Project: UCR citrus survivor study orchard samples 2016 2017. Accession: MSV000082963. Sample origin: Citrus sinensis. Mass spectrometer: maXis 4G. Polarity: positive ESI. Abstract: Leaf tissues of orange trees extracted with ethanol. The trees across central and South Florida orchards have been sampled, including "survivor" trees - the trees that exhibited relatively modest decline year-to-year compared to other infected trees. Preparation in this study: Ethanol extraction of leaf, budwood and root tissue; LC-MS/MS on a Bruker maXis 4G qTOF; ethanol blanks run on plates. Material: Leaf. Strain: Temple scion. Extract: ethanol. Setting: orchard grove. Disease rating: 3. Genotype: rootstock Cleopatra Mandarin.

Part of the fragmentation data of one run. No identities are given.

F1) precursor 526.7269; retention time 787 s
Product m/z	RelativeIntensity
190.9011	1000
208.9045	160
524.3190	152
523.5995	142
242.8459	113
447.7272	113
216.2218	103
483.0375	103
525.1215	103
501.0719	99

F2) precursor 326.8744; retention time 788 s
Product m/z	RelativeIntensity
261.8921	1000
263.8885	376
279.9016	283
158.9604	233
228.8940	225
210.8848	205
90.9761	198
233.8942	174
262.8935	167
192.8727	163

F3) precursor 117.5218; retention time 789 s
Product m/z	RelativeIntensity
94.9414	1000

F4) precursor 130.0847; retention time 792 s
Product m/z	RelativeIntensity
130.0850	1000
111.0166	508
106.0169	202
88.0062	187
118.9703	187
85.0355	166
90.9762	98
88.0487	83
121.9619	83

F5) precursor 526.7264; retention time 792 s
Product m/z	RelativeIntensity
190.9005	1000
191.9021	275
208.9102	221
360.7522	124
159.0559	103
523.5935	100
356.9073	91
209.9181	85
524.6355	85
455.7085	82

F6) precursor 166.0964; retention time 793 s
Product m/z	RelativeIntensity
166.0990	1000
124.0876	370
125.0819	253
125.1065	183
148.0835	171
83.0620	140
124.0522	113
122.0782	105
85.0393	101
135.0870	70

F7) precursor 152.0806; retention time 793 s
Product m/z	RelativeIntensity
152.0846	1000
110.0560	124
106.0673	106
124.0846	99
82.9453	88
109.0756	74
83.0604	71
111.0549	46

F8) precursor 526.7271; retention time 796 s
Product m/z	RelativeIntensity
190.9011	1000
208.9126	308
209.9092	157
90.9753	145
523.6302	100
268.9212	91
365.1094	91
242.8497	85
442.7469	79
107.9625	73

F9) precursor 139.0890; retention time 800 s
Product m/z	RelativeIntensity
139.0921	1000
121.0795	301
97.0791	260
116.9685	260
99.0546	195
96.0812	179
96.9403	146
98.0956	138

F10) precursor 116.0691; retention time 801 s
Product m/z	RelativeIntensity
116.0700	1000
74.9369	183
74.9234	103
92.9428	88
76.9316	57
110.9555	42

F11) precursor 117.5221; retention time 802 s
Product m/z	RelativeIntensity
98.9454	1000
76.9298	393

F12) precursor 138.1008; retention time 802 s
Product m/z	RelativeIntensity
138.1028	1000
97.0746	89
118.9566	71
80.9457	65
96.0406	59
116.9722	47

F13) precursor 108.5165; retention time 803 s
Product m/z	RelativeIntensity
97.0641	1000

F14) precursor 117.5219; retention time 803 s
Product m/z	RelativeIntensity
102.9413	1000
104.9390	833
112.9527	833
76.9269	367

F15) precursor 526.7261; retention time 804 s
Product m/z	RelativeIntensity
190.8998	1000
191.8994	392
359.9502	98
244.8504	95
478.7665	95
184.8837	90
416.7901	90
90.9746	87
358.8105	87
140.0686	84

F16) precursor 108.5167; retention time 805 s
Product m/z	RelativeIntensity
98.0141	1000

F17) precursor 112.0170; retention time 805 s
Product m/z	RelativeIntensity
97.0084	1000
106.0137	888
88.0038	442
98.0063	291
109.0177	289
112.0164	215
107.0119	205
100.0069	177
78.9988	137
88.9999	122

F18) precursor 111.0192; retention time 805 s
Product m/z	RelativeIntensity
97.0085	1000
106.0145	341
98.0063	340
109.0198	331
88.0030	239
107.0122	134
101.0109	104
102.9552	82
89.0017	79
111.0181	79

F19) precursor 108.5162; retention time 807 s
Product m/z	RelativeIntensity
97.0097	1000
75.4027	877
86.5054	551

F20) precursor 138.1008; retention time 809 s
Product m/z	RelativeIntensity
138.1028	1000
103.9444	63
116.9668	51

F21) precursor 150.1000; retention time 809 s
Product m/z	RelativeIntensity
150.1028	1000
80.9457	164
81.0527	159
90.9743	127
136.0593	127
108.0839	114
110.0670	114
133.0771	114
135.0657	100
143.1635	86

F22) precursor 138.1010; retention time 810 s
Product m/z	RelativeIntensity
138.1001	1000
77.9320	99
97.0731	81
121.0737	78
110.0704	43
116.9725	43

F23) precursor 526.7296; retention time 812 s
Product m/z	RelativeIntensity
190.9023	1000
208.9086	288
188.0803	133
188.9084	108
358.8094	100
158.9630	91
79.9953	89
220.9759	86
80.9454	80
287.1184	80

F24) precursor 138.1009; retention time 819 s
Product m/z	RelativeIntensity
138.1017	1000
81.0689	84
121.0744	79
120.0816	71
80.9482	66
124.0986	66
96.0553	59
97.0662	56
116.9733	56

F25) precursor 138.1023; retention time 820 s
Product m/z	RelativeIntensity
138.0996	1000
96.0423	120
96.0784	86
122.0796	74
116.9722	71
122.0656	49
106.0130	43

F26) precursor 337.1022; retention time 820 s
Product m/z	RelativeIntensity
337.1014	1000
82.9459	195
203.0513	177
208.9077	132
323.1045	123
107.9639	118
194.0738	114
335.1798	114
185.9301	105
190.8682	82

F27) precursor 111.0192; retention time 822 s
Product m/z	RelativeIntensity
97.0078	1000
106.0133	828
111.0215	364
88.0044	356
109.0187	220
98.0059	211
89.0012	179
101.0099	143
100.0135	134
78.9992	122

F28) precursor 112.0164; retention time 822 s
Product m/z	RelativeIntensity
97.0079	1000
88.0047	327
106.0105	311
109.0180	227
100.0143	147
98.0076	135
107.0117	100
112.0150	65
78.9966	45
89.0015	43

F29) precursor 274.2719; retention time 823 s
Product m/z	RelativeIntensity
106.0796	1000
140.0694	1000
137.1013	756
256.2591	702
125.0930	675
247.1653	675
196.1074	594
218.9425	594
107.9614	567
189.0854	540

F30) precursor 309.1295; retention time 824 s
Product m/z	RelativeIntensity
309.1303	1000
256.8634	111
213.2100	107
281.1649	93
132.0441	86
82.9444	83
90.9765	83
208.0849	83
240.9108	83
266.1643	83
